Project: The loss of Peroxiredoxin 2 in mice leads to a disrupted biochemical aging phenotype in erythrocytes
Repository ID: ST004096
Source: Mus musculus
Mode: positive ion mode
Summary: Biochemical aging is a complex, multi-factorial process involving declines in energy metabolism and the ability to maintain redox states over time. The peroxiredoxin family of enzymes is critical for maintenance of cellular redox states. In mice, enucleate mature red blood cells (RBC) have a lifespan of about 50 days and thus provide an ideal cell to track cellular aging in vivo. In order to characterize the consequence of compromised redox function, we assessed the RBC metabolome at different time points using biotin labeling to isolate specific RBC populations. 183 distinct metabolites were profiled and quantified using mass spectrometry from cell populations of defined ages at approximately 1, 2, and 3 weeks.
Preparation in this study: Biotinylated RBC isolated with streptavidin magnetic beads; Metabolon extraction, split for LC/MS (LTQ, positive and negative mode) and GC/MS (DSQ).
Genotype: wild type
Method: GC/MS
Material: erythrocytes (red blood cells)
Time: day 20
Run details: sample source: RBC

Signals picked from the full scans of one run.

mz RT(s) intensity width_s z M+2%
209.1 522 9.4e4 1 - -
133.1 522 8.2e4 5 - -
206.0 523 7.4e4 2 - -
206.6 523 1.3e5 2 - -
76.0 524 6.0e4 2 - -
146.4 525 1.1e5 1 - -
66.1 525 7.1e4 2 - -
193.1 525 7.0e4 1 - -
281.1 526 1.0e5 3 - -
190.6 526 7.6e4 1 - -
299.0 526 6.0e4 1 - -
96.2 527 6.8e4 1 - -
208.1 527 1.7e5 4 - -
100.2 528 7.7e4 2 - -
117.1 528 6.7e4 2 - -
218.3 528 6.0e4 1 - -
74.1 528 2.2e5 1 - -
102.1 528 1.2e5 1 - -
348.3 528 9.0e4 3 - -
205.2 528 7.0e4 1 - -
115.2 528 7.0e4 2 - -
162.2 528 6.6e4 2 - -
76.7 528 8.6e4 1 - -
156.1 529 1.8e5 1 1 15
72.1 529 1.1e5 2 - -
56.1 529 1.0e5 1 - -
244.5 529 9.2e4 1 - -
84.2 529 8.4e4 1 - -
204.2 529 8.1e4 3 - -
74.1 530 1.9e5 2 - -
230.0 530 1.4e5 1 - -
133.0 530 1.1e5 2 - -
100.2 530 1.1e5 1 - -
129.1 530 1.1e5 1 - -
218.2 530 1.0e5 1 - -
146.2 530 7.0e4 3 - -
155.4 530 6.1e4 1 - -
245.3 530 1.9e5 1 - -
131.1 530 7.6e4 4 - -
267.1 530 7.6e4 2 - -
69.1 531 8.0e4 3 - -
132.5 531 6.1e4 2 - -
257.0 531 8.8e4 1 - -
148.2 531 1.1e5 2 - -
221.2 531 6.3e4 1 - -
216.2 532 7.8e4 1 - -
188.2 532 1.0e5 1 - -
205.9 533 7.9e4 1 - -
59.0 533 7.9e4 1 - -
221.2 534 7.1e4 2 - -
206.3 534 6.9e4 2 - -
355.1 534 1.4e5 1 1 23
146.6 535 1.5e5 5 - -
95.8 535 8.8e4 2 - -
205.6 535 6.3e4 1 - -
206.6 535 1.2e5 3 - -
69.0 535 1.0e5 1 - -
190.8 537 6.3e4 3 - -
299.1 537 8.2e4 2 - -
69.1 538 6.3e4 2 - -
281.1 539 1.4e5 3 1 -
191.1 539 1.0e5 2 - -
75.8 540 5.9e4 1 - -
66.0 541 8.4e4 2 - -
131.1 541 6.2e4 2 - -
76.1 541 6.0e4 5 - -
281.3 541 7.6e4 1 - -
191.0 544 8.9e4 2 - -
75.0 544 2.5e5 3 - -
146.5 544 1.0e5 2 - -
96.0 544 7.5e4 8 - -
451.0 545 2.3e5 2 1 -
453.2 545 8.7e4 1 - -
299.0 545 1.0e5 2 - -
66.1 545 6.0e4 3 - -
72.1 546 7.4e4 4 - -
299.3 546 7.2e4 2 - -
148.2 548 7.6e4 2 - -
205.5 548 7.0e4 2 - -
116.1 549 6.4e4 1 - -
190.5 550 6.5e4 1 - -
192.5 550 6.2e4 2 - -
74.2 550 6.2e4 8 - -
76.0 550 7.8e4 1 - -
96.0 551 1.0e5 1 - -
208.1 552 1.3e5 2 - -
133.0 552 9.0e4 3 - -
206.3 553 9.4e4 6 - -
193.1 553 6.4e4 1 - -
191.2 554 8.0e4 4 - -
205.1 554 6.4e4 1 - -
72.3 554 1.2e5 1 - -
74.2 554 7.1e4 2 - -
96.0 554 7.0e4 2 - -
148.2 556 8.5e4 3 - -
146.3 556 9.6e4 3 - -
209.1 557 8.3e4 4 - -
217.4 557 1.7e5 1 - -
119.1 557 1.2e5 2 - -
76.9 558 2.7e5 2 - -
78.0 558 2.5e5 1 - -
57.1 558 2.3e5 1 - -
71.1 558 2.1e5 1 - -
65.1 558 2.0e5 2 - -
69.0 558 7.4e4 2 - -
134.2 558 7.4e4 1 - -
89.1 558 7.3e4 2 - -
115.1 558 6.9e4 1 - -
85.2 558 6.9e4 1 - -
70.1 558 6.2e4 2 - -
133.3 558 2.6e5 1 - -
105.1 558 2.3e5 2 - -
65.0 558 2.0e5 2 - -
55.1 558 1.9e5 1 - -
89.8 558 1.9e5 1 - -
132.7 558 1.8e5 2 - -
104.1 558 1.6e5 2 - -
79.1 558 1.5e5 1 - -
118.8 558 1.2e5 2 - -
131.0 558 7.7e4 1 - -
117.1 558 7.6e4 2 - -
216.6 558 7.1e4 1 - -
103.0 558 7.0e4 1 - -
56.2 558 6.9e4 2 - -
51.2 558 6.5e4 1 - -
106.1 558 6.1e4 2 - -
69.1 560 8.5e4 2 - -
71.9 561 1.9e5 1 - -
276.1 561 1.7e5 2 - -
148.0 561 9.1e4 11 - -
149.1 561 9.0e4 3 - -
129.1 561 8.4e4 2 - -
233.2 561 6.4e4 1 - -
189.2 561 2.1e5 1 1 -
205.2 561 2.0e5 1 - -
145.2 561 1.8e5 1 - -
105.1 561 1.6e5 2 - -
77.1 561 1.5e5 2 - -
128.1 561 1.3e5 1 - -
119.1 561 1.2e5 1 - -
179.1 561 1.2e5 2 - -
220.1 561 1.1e5 2 - -
131.1 561 1.1e5 1 1 -
115.2 561 9.4e4 1 - -
146.1 561 9.1e4 2 - -
161.1 561 8.9e4 1 - -
193.2 561 8.6e4 1 - -
175.2 561 8.1e4 1 - -
141.0 561 7.5e4 1 - -
130.2 561 6.6e4 1 - -
290.2 561 6.4e4 1 - -
135.2 561 5.9e4 2 - -
116.1 561 5.9e4 1 - -
222.2 561 2.1e5 2 1 -
165.1 561 2.0e5 1 1 -
203.2 561 1.8e5 1 - -
55.2 561 1.7e5 1 - -
275.3 561 1.3e5 2 - -
71.3 561 1.2e5 2 - -
91.2 561 9.3e4 2 - -
144.4 561 9.1e4 2 - -
142.1 561 8.4e4 1 - -
273.9 561 7.9e4 1 - -
204.5 561 7.9e4 2 - -
187.1 561 7.3e4 1 - -
177.1 561 7.3e4 1 - -
121.2 561 6.1e4 2 - -
72.3 561 2.5e5 2 - -
148.4 562 7.1e4 4 - -
100.1 562 6.0e4 1 - -
96.0 562 8.7e4 2 - -
191.1 563 8.3e4 2 - -
156.2 565 2.5e5 2 1 -
72.2 565 1.6e5 1 - -
230.2 565 1.1e5 2 - -
155.3 565 9.6e4 2 - -
129.1 565 6.4e4 1 - -
74.1 565 2.2e5 1 - -
101.8 565 7.1e4 2 - -
103.1 565 6.6e4 1 - -
128.2 565 6.9e4 2 - -
96.1 566 9.2e4 2 - -
209.1 567 1.1e5 3 1 -
148.1 567 1.0e5 2 - -
260.3 568 2.4e5 1 - -
128.2 568 1.2e5 1 - -
217.3 568 1.2e5 1 - -
55.1 568 7.3e4 1 - -
281.1 568 1.3e5 5 - -
149.2 568 7.5e4 2 - -
261.2 568 7.3e4 1 - -
191.1 568 9.5e4 2 - -
146.2 568 7.2e4 6 - -
148.2 570 1.1e5 2 - -
299.2 570 9.8e4 2 - -
283.1 570 8.2e4 1 1 -
129.1 570 2.1e5 1 - -
133.1 570 8.0e4 2 - -
206.5 571 7.6e4 2 - -
96.1 572 7.1e4 2 - -
